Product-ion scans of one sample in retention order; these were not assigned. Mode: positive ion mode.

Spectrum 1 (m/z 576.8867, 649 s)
<peaks>
Peak: 133.088 / 123
Peak: 144.075 / 61
Peak: 377.214 / 58
Peak: 576.885 / 999
</peaks>

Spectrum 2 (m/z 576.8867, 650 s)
<peaks>
Peak: 133.088 / 106
Peak: 144.077 / 56
Peak: 166.091 / 63
Peak: 177.114 / 90
Peak: 576.886 / 999
</peaks>

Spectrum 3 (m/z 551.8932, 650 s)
<peaks>
Peak: 133.087 / 999
Peak: 144.079 / 750
Peak: 166.091 / 501
Peak: 177.114 / 825
Peak: 188.105 / 427
Peak: 333.183 / 533
Peak: 377.222 / 448
</peaks>

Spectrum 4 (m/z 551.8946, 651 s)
<peaks>
Peak: 133.086 / 999
Peak: 144.076 / 594
Peak: 166.090 / 627
Peak: 177.111 / 485
Peak: 188.099 / 318
Peak: 211.092 / 275
Peak: 221.138 / 364
Peak: 333.191 / 292
Peak: 377.218 / 357
Peak: 419.221 / 265
Peak: 421.247 / 485
</peaks>

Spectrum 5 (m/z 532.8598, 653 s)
<peaks>
Peak: 133.087 / 112
Peak: 144.080 / 52
Peak: 177.113 / 56
Peak: 221.134 / 51
Peak: 532.859 / 999
</peaks>

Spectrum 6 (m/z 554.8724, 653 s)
<peaks>
Peak: 177.114 / 175
Peak: 551.631 / 274
Peak: 552.396 / 149
Peak: 552.626 / 164
Peak: 554.875 / 999
</peaks>

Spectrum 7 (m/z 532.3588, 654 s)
<peaks>
Peak: 133.087 / 53
Peak: 144.079 / 48
Peak: 177.112 / 65
Peak: 377.217 / 77
Peak: 395.223 / 38
Peak: 419.233 / 37
Peak: 421.242 / 56
Peak: 532.357 / 999
</peaks>

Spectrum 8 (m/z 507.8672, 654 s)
<peaks>
Peak: 102.067 / 324
Peak: 133.086 / 999
Peak: 144.079 / 700
Peak: 166.091 / 453
Peak: 177.113 / 663
Peak: 375.199 / 487
Peak: 377.213 / 537
Peak: 437.245 / 349
Peak: 481.261 / 743
</peaks>

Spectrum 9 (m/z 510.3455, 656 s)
<peaks>
Peak: 125.095 / 56
Peak: 133.086 / 94
Peak: 166.089 / 108
Peak: 177.115 / 58
Peak: 221.144 / 52
Peak: 377.207 / 72
Peak: 510.346 / 999
</peaks>

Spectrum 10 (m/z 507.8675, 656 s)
<peaks>
Peak: 133.087 / 888
Peak: 144.078 / 999
Peak: 166.088 / 428
Peak: 177.112 / 657
Peak: 421.242 / 292
Peak: 481.262 / 511
</peaks>

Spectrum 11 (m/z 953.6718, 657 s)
<peaks>
Peak: 950.719 / 29
Peak: 953.673 / 999
</peaks>

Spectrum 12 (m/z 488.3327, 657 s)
<peaks>
Peak: 133.086 / 88
Peak: 421.236 / 94
Peak: 481.266 / 104
Peak: 488.332 / 999
</peaks>

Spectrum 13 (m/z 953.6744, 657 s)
<peaks>
Peak: 133.085 / 34
Peak: 950.728 / 33
Peak: 953.675 / 999
</peaks>

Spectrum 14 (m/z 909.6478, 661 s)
<peaks>
Peak: 909.649 / 999
</peaks>

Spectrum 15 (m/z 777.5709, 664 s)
<peaks>
Peak: 184.074 / 20
Peak: 777.570 / 999
</peaks>

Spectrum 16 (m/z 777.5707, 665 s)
<peaks>
Peak: 133.086 / 8
Peak: 177.116 / 11
Peak: 184.075 / 6
Peak: 777.570 / 999
</peaks>

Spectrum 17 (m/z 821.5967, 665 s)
<peaks>
Peak: 177.111 / 23
Peak: 821.596 / 999
</peaks>

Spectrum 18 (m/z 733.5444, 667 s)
<peaks>
Peak: 731.520 / 12
Peak: 733.543 / 999
</peaks>

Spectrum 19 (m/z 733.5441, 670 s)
<peaks>
Peak: 733.543 / 999
</peaks>

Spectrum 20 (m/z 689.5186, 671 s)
<peaks>
Peak: 687.499 / 18
Peak: 689.518 / 999
</peaks>

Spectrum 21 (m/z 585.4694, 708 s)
<peaks>
Peak: 583.445 / 40
Peak: 585.469 / 999
</peaks>

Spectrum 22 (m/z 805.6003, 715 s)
<peaks>
Peak: 805.601 / 999
</peaks>

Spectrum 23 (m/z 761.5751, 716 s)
<peaks>
Peak: 758.540 / 32
Peak: 759.544 / 17
Peak: 761.574 / 999
</peaks>

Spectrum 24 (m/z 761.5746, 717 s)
<peaks>
Peak: 133.088 / 10
Peak: 177.112 / 13
Peak: 758.539 / 12
Peak: 759.544 / 23
Peak: 761.574 / 999
</peaks>

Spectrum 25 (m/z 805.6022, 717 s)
<peaks>
Peak: 805.600 / 999
</peaks>

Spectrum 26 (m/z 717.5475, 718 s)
<peaks>
Peak: 714.521 / 12
Peak: 715.493 / 15
Peak: 717.548 / 999
</peaks>

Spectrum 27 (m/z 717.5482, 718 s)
<peaks>
Peak: 714.518 / 12
Peak: 714.602 / 6
Peak: 715.529 / 6
Peak: 717.547 / 999
</peaks>

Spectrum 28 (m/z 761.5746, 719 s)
<peaks>
Peak: 761.575 / 999
</peaks>

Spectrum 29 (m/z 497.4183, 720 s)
<peaks>
Peak: 494.566 / 225
Peak: 495.569 / 215
Peak: 497.419 / 999
</peaks>

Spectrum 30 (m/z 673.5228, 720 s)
<peaks>
Peak: 133.085 / 5
Peak: 671.498 / 7
Peak: 673.522 / 999
</peaks>

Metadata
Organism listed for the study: Homo sapiens
Acquired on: maXis
Material: child mattress dust
Health: no asthma
Dataset: Mattress Dust
Repository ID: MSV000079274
